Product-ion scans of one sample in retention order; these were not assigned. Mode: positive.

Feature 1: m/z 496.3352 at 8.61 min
strong (>30%): 494.5645 496.3287
medium (5-30%): 197.1150 226.9477 362.9302 418.8765 443.8391 493.3056 493.4043 494.2958

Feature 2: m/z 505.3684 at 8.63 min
strong (>30%): 505.3610
medium (5-30%): 239.1336 267.2299 374.2651
weak (<5%): 154.0825 268.2350 352.2852 353.2834 375.2672 436.3399

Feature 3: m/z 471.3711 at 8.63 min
strong (>30%): 471.3643
weak (<5%): 193.0234 267.2295 268.2391 300.1414 389.7331 423.0164 442.3013 448.3952 456.2295

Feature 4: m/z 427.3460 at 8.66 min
strong (>30%): 226.9505 291.0968 301.2083 326.1853 377.7019 425.2958
medium (5-30%): 263.1057 288.9242 289.6860 396.1871

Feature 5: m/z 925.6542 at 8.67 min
strong (>30%): 922.0127
medium (5-30%): 301.2115 559.1964 595.2112 603.1990 667.2490 668.2443 790.9959 923.0167 925.6486

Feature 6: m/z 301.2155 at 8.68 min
strong (>30%): 257.2482 258.2500
medium (5-30%): 72.8847 96.0887 143.1102 166.1719 239.2336 240.2401 259.2542 270.1707

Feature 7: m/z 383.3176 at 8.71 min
strong (>30%): 383.3135
medium (5-30%): 166.1899 295.1950 296.1984 313.2013 331.2169 360.2446
weak (<5%): 100.0777 142.0030 314.2184

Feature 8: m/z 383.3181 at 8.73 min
strong (>30%): 383.3127
medium (5-30%): 295.1963 313.2048 317.1910 331.2114
weak (<5%): 148.9151 263.1093 296.1951 331.1201 360.2473

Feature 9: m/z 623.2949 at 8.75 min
strong (>30%): 475.2725 477.2221 522.5894 531.2345 533.2535 550.2508 551.2609 605.2746 620.4126 621.3866

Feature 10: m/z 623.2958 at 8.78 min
strong (>30%): 314.7996 446.8084 477.2533 485.2254 515.2535 531.2339 550.2618 551.2573 559.2507 621.4036

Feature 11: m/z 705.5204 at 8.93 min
strong (>30%): 158.9607 175.1192 226.9564 288.9245 395.0472 424.8890 430.9193 566.8767 573.1533 701.5655

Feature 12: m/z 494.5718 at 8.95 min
strong (>30%): 494.5646
medium (5-30%): 226.9530 294.9433
weak (<5%): 158.9609 185.1319 214.1341 270.3376 316.1215 320.9734 363.2742

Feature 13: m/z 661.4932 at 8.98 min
strong (>30%): 661.4868
medium (5-30%): 133.0903 175.9022 275.2050 303.1472 361.2283 515.2346 612.5180 635.1334 642.0636

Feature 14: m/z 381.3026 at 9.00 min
strong (>30%): 109.1005 127.1104 158.1888 295.1890 300.9199 313.2036 341.7722 352.0320 378.2175 379.2822

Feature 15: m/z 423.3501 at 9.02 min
strong (>30%): 423.3453
medium (5-30%): 145.1050 147.1209 216.9252 242.8362 263.2705 288.9228 313.6598 336.1957 348.1633

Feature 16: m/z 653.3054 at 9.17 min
strong (>30%): 565.2430 653.2957
medium (5-30%): 226.9473 465.2224 480.2512 566.2464 567.2443
weak (<5%): 466.2359 481.2528 580.2719

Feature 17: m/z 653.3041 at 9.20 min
strong (>30%): 653.2961
medium (5-30%): 226.9512 465.2234 480.2425 481.2579 503.2498 565.2402 566.2474 567.2667 650.4683

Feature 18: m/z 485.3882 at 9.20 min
strong (>30%): 250.3171 345.2097 352.8127 356.7299 412.1701 463.1458 467.3439 482.5178 482.7999 483.5300

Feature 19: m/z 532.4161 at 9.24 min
strong (>30%): 529.4039 530.4112 530.5275
medium (5-30%): 142.0692 167.0847 208.0675 356.3204 491.3590 509.3068 530.3638

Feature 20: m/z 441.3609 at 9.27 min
strong (>30%): 441.3555
medium (5-30%): 439.3209
weak (<5%): 298.9725 304.7259 382.1989 389.7252 409.7818 426.3793 435.2874 438.3089

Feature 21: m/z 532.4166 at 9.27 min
strong (>30%): 139.9235 184.8853 256.1801 353.3252 482.4228 511.5550 529.3944 529.5990 530.3866 530.8547

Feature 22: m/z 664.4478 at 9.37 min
strong (>30%): 226.9508 367.2595 437.1469 499.3046 551.3053 628.4250 661.4296 661.9704 662.4505 662.5139

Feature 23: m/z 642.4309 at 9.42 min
strong (>30%): 642.4227
medium (5-30%): 507.1296 577.2961 578.8560 639.9559 640.4376
weak (<5%): 90.9751 385.2436 494.1998 555.4584

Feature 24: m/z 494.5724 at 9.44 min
strong (>30%): 494.5659
medium (5-30%): 226.9507 288.9228
weak (<5%): 158.9621 220.9314 242.2822 289.9274 362.9230 424.2243 492.5497

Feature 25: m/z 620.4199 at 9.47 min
strong (>30%): 270.9851 317.7539 340.3512 362.9319 364.2031 367.2745 430.9068 617.4246 617.9398 618.4338

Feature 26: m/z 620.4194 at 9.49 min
strong (>30%): 620.4105
medium (5-30%): 158.9757 263.1540 345.2356 416.3015 547.7879 551.9833 555.3549 609.9194 617.9390

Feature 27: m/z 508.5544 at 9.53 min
strong (>30%): 508.5514
medium (5-30%): 122.9746 148.1218 197.1566 213.0721 239.1533 256.2662 257.2654 471.7987 492.5551

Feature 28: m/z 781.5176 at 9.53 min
strong (>30%): 158.9631 226.9496 282.2774 373.1135 469.2792 543.3023 602.5300 603.5383 693.4136 694.4216

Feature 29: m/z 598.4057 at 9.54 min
strong (>30%): 226.9501 254.1414 364.1997 439.3366 445.7733 532.4084 587.9020 595.9197 596.3671 596.4216

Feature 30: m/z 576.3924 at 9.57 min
strong (>30%): 576.3845
medium (5-30%): 209.0852 285.2391 505.3538 561.4456 565.3901 573.3936 573.8637 573.9153 574.4012

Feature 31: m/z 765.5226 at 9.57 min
strong (>30%): 158.9659 184.0682 220.9436 226.9526 285.2411 288.9187 469.2758 537.3063 729.0614 736.3986

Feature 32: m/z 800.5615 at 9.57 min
strong (>30%): 226.9526 243.0224 624.5079 625.5204
medium (5-30%): 299.1931 313.2688 362.9200 398.2817 465.3847 626.5494

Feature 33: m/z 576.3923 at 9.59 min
strong (>30%): 576.3842
medium (5-30%): 573.9080 574.3976
weak (<5%): 286.1172 442.8698 507.1361 565.3998 565.5654 573.3942 573.4506

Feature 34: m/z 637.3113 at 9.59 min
strong (>30%): 559.2666 637.3047
medium (5-30%): 226.9536 362.9290 545.2533 546.2463 560.2790 588.2755 619.2917 620.2949

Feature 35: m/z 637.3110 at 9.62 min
strong (>30%): 637.3018
medium (5-30%): 362.9232 559.2688 560.2740 619.2882
weak (<5%): 226.9514 473.2318 545.2542 587.2649 620.2883

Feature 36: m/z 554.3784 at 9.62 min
strong (>30%): 386.2249 397.8132 421.2461 485.3563 543.8574 543.8876 547.8445 551.3471 552.3835 552.7932

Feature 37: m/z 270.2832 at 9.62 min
strong (>30%): 158.9608 206.2060 220.1781 251.1998 252.1090 252.2757 268.1789 268.2310

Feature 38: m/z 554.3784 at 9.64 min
strong (>30%): 554.3704
medium (5-30%): 552.3965
weak (<5%): 216.9177 420.8847 455.2263 508.5405 543.3723 543.8891 551.3572 551.6244

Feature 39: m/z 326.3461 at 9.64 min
strong (>30%): 326.3412
medium (5-30%): 251.1583 256.2640 257.2621 324.3223
weak (<5%): 102.1165 116.1060 142.1284 230.9279 267.2676

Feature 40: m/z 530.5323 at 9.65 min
strong (>30%): 211.1243 527.3872 530.5250
medium (5-30%): 173.1284 228.9663 274.8153 292.2184 307.2390 314.2483 349.2592

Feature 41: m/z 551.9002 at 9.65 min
strong (>30%): 158.9631 214.1511 221.1326 250.9219 276.1564 371.8274 420.6942 464.5385 512.0498 515.3470

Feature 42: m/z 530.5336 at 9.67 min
strong (>30%): 157.1915 159.9985 177.1209 255.1448 325.7857 395.2188 421.2943 521.3576 526.3472 530.5276

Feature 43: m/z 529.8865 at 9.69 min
strong (>30%): 226.9517 232.1242 254.1479 276.1501 320.1785 416.8948 421.2704 437.1432 521.3671 527.3867

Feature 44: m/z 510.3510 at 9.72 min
strong (>30%): 508.5458 508.5785 510.3449
medium (5-30%): 166.0973 210.1079 254.2814 265.1628 397.2334 486.8391 508.3616

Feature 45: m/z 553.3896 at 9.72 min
strong (>30%): 553.3819
medium (5-30%): 115.1090 132.9274 142.9411 269.2422 508.5418 508.8759 509.5406 538.3597 543.3859

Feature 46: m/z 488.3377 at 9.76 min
strong (>30%): 488.3314
medium (5-30%): 351.1989
weak (<5%): 177.1103 202.1024 226.9567 232.1300 298.1710 373.8062 421.3678 452.8176

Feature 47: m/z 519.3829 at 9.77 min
strong (>30%): 226.9560 232.1330 267.2536 270.3114 363.1785 364.9328 454.3392 484.7987 488.3276 503.2210

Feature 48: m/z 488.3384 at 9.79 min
strong (>30%): 188.1014 214.1538 226.9462 254.1442 294.9440 476.4607 477.3442 477.8410 485.3398 486.2410

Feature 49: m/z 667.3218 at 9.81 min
strong (>30%): 465.2231 492.2140 503.2416 521.2864 549.2815 566.2850 567.2870 575.2645 593.2784 649.3069

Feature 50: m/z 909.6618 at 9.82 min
strong (>30%): 226.9510 498.8972 770.8457
medium (5-30%): 158.9657 229.0718 246.0875 465.3154 577.2480 768.0261 776.8759

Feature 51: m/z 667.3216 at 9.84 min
strong (>30%): 667.3135
medium (5-30%): 226.9523 466.2310 521.2966 522.2966 549.2883 566.2850 593.2779 649.3069
weak (<5%): 465.2273

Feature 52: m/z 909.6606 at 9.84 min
strong (>30%): 226.9501
medium (5-30%): 461.1822 542.0648 566.8852 637.2519 702.8758 709.3460 766.1745 770.8530 875.3018

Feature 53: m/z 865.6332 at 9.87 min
strong (>30%): 865.6252
medium (5-30%): 158.9617 207.2070 226.9521 309.1501 320.8729 409.1290 422.1976 460.1992 561.3409

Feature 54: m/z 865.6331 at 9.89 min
strong (>30%): 865.6212
medium (5-30%): 158.9650 226.9508 362.9249 566.8693 837.4861 862.6786
weak (<5%): 592.8239 728.7778 861.6736

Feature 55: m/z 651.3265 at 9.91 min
strong (>30%): 651.3172
medium (5-30%): 158.9647 485.2295 503.2453 549.2852 559.2705 560.2723 588.2642 633.3115 648.4443

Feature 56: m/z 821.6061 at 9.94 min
strong (>30%): 226.9491 280.9991 313.2962 355.1450 357.1580 382.1866 525.2836 578.5820 725.4503 735.9052

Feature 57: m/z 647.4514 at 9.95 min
strong (>30%): 559.2681 633.3068
medium (5-30%): 459.2132 473.2410 485.2327 503.2497 560.2693 578.2783 587.2629 634.3135

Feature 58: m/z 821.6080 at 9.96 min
strong (>30%): 821.5958
medium (5-30%): 128.9512 144.9202 158.9637 207.0552 211.2023 374.1026 497.3187 621.2911 652.8540

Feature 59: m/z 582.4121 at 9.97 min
strong (>30%): 242.9288 252.8643 286.8407 298.3153 301.2027 468.7989 578.3622 578.6877 579.3055 579.3891

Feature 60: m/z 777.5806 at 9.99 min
strong (>30%): 777.5692
medium (5-30%): 158.9683 551.1146
weak (<5%): 226.9494 269.0334 271.0840 287.1446 291.2159 481.5274 578.8542

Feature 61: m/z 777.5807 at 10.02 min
strong (>30%): 777.5697
medium (5-30%): 224.9278 306.8972 347.1720 385.2361 391.3136 413.2638 414.2742 429.3963 775.5003

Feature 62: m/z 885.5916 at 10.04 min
strong (>30%): 413.2621 494.5630 495.2980 496.3000
medium (5-30%): 226.9508 306.8936 362.9208 414.2648 495.5667 496.5750

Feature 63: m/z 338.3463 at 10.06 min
strong (>30%): 321.3152 338.3417
medium (5-30%): 142.1236 163.1463 184.1717 303.3055 322.3148
weak (<5%): 97.0993 149.1311 151.1526

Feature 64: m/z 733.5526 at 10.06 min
strong (>30%): 733.5443
medium (5-30%): 165.0933 226.9544
weak (<5%): 158.9633 411.0355 471.3104 473.3216 533.4345 666.8462 696.0043

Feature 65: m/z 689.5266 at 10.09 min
strong (>30%): 689.5165
medium (5-30%): 223.0517 226.9468 461.2806 617.0826 653.5262 685.5513 686.7166 686.9356 687.9323

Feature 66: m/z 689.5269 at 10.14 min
strong (>30%): 147.9956 219.1716 226.9491 430.9105 435.2633 518.5135 642.4156 676.5104 686.4327 687.4943

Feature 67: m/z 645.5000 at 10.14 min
strong (>30%): 151.0765 238.9132 294.9378 301.1367 317.2891 446.6510 455.0685 515.8930 529.3230 606.6204

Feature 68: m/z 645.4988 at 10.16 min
strong (>30%): 645.4904
medium (5-30%): 226.9534 306.8911 362.9267 378.8907
weak (<5%): 158.9604 287.1273 442.8634 642.3198 643.4755

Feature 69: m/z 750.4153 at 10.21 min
strong (>30%): 709.3815 710.3806 711.3819 712.3847
medium (5-30%): 201.1107 226.9492 413.2617 414.2715 695.3300 696.3630

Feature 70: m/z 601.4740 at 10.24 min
strong (>30%): 158.9688 226.9536 251.1298 257.1832 362.9295 388.8568 488.8163 574.8973 598.9645 599.3820

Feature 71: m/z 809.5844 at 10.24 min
strong (>30%): 809.5737
medium (5-30%): 158.9630 226.9530 347.1941 362.9281 483.5242 626.3958 721.5134 722.4438 807.5134

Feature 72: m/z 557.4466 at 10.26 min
strong (>30%): 352.9034 362.9315 422.9256 424.8992 553.8898 554.3720 555.3655 555.3970 555.4341 555.8375

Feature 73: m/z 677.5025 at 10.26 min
strong (>30%): 677.4968
medium (5-30%): 158.9701 200.9518 226.9508 362.9198 472.3430 512.2432 533.2685 579.8707 675.4710

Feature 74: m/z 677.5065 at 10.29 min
strong (>30%): 156.0783 226.9470 243.1182 249.9142 347.2946 359.1396 489.3894 612.4243 673.5077 675.4780

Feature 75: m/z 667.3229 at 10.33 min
strong (>30%): 503.2447 593.2758
medium (5-30%): 226.9472 362.9265 480.2510 504.2434 594.2819 607.2906 608.2900 635.2861

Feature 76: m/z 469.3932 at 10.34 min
strong (>30%): 173.0787 179.0997 200.9555 271.3261 301.3549 435.2724 466.3098 466.5299 467.3511 467.5401

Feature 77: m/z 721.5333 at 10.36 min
strong (>30%): 230.9372 242.9230 256.8870 362.9223 515.9044 582.9188 635.0635 686.7167 718.8157 719.4922

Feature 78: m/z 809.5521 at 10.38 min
strong (>30%): 809.5408
medium (5-30%): 226.9514 301.0846 385.1840 497.3098 721.4435 791.5292
weak (<5%): 158.9651 640.4104 680.4404

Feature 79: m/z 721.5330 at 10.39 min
strong (>30%): 197.0227 202.1792 226.9581 243.9353 447.9024 485.3475 511.3348 648.6465 665.7065 718.5876

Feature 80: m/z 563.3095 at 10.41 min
strong (>30%): 563.3012
medium (5-30%): 226.9525 362.9274 430.9139 435.2514 447.2166 461.2285 534.2596 535.2670 561.3995

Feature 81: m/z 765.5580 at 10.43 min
strong (>30%): 158.9624 221.1179 226.9519 362.9216 430.9133 498.8966 566.8953 726.5318 763.4871
medium (5-30%): 207.1385

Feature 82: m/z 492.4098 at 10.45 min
strong (>30%): 270.2418 271.2491
medium (5-30%): 158.9606 208.0961 235.1904 242.2842 270.1506 288.9196 334.2773 489.3051

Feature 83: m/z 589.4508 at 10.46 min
strong (>30%): 589.4431
medium (5-30%): 94.0781 127.0397 186.0916 313.2805 388.8609 456.8344 463.2960 503.2434 554.3563

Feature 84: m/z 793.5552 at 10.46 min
strong (>30%): 226.9508 497.3009
medium (5-30%): 164.9220 217.0968 295.9381 335.2545 437.7422 498.3086 561.3694 748.4680

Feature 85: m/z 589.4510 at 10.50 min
strong (>30%): 589.4429
medium (5-30%): 164.9196 199.0959 252.8742 434.2563 587.5515
weak (<5%): 188.0677 320.8605 383.9909 464.7665

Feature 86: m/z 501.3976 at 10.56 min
strong (>30%): 226.9524
medium (5-30%): 158.9639 184.8892 224.1143 227.9490 252.8742 294.9271 320.8593 362.9271 466.8413

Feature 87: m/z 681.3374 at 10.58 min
strong (>30%): 593.2744 681.3301
medium (5-30%): 465.2254 480.2464 503.2418 504.2479 549.2850 594.2785 677.4961 678.4992

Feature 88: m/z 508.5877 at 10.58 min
strong (>30%): 158.9608 226.9490 256.2973 268.3027 306.8871 338.3770 371.1658 372.1657 469.3638 470.3603

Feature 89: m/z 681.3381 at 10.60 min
strong (>30%): 681.3301
medium (5-30%): 465.2269 480.2498 549.2877 550.2847 593.2770 594.2783 607.2900 677.4982 678.5026

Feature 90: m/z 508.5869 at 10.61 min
strong (>30%): 158.9685 256.2980 282.3220 306.8917 329.2572 336.7985 376.8261 469.3661 492.5505 505.4258

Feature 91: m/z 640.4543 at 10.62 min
strong (>30%): 149.0901 226.9473 371.1597 541.3629 549.3319 572.0397 606.8975 636.9063 637.4072 638.5145

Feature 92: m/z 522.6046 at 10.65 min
strong (>30%): 114.1288 184.8876 226.9503 320.8644 330.8492 388.8489 457.3584 457.8374 464.5116 520.5825

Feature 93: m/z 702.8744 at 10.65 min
strong (>30%): 158.9637 226.9501 430.9143
medium (5-30%): 45.0213 294.9356 362.9257 431.9144 634.8675 698.9704 700.5322

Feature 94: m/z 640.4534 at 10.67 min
strong (>30%): 226.9515 336.9384 362.9271 436.7933 446.9010 507.1367 564.4100 588.5533 637.9770 638.4188

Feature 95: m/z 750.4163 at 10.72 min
strong (>30%): 709.3802 710.3860 711.3810
medium (5-30%): 712.3845
weak (<5%): 158.9633 226.9503 693.3514 695.3470 713.3911

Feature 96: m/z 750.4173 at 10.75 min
strong (>30%): 709.3817 710.3833 711.3802
medium (5-30%): 226.9523 712.3800 713.3889
weak (<5%): 430.9114 653.3146 693.3519

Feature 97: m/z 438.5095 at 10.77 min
strong (>30%): 438.5042
weak (<5%): 160.9063 326.2036 371.1615 395.3917 406.7302 435.3521 436.2755 436.3418 436.4074

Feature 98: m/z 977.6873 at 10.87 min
strong (>30%): 977.6790
medium (5-30%): 158.9628 226.9521 294.9445 362.9237 430.9117 566.8864 634.8721 702.8721 838.8423

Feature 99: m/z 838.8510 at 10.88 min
strong (>30%): 226.9510 430.9216 566.8886
medium (5-30%): 227.9517 306.8908 362.9306 498.9058 634.8715 636.7601 702.8627

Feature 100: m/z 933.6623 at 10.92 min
strong (>30%): 933.6495
medium (5-30%): 226.9501
weak (<5%): 227.2004 231.0795 320.8689 362.9274 430.9136 634.8702 666.8281 697.5035

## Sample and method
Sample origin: Cyanobacteria
Acquired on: maXis
Preparation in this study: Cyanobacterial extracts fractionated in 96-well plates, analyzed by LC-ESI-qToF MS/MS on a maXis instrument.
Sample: method: LC-ESI-qToF MS/MS, maXis
Dataset: Cyanobacteria
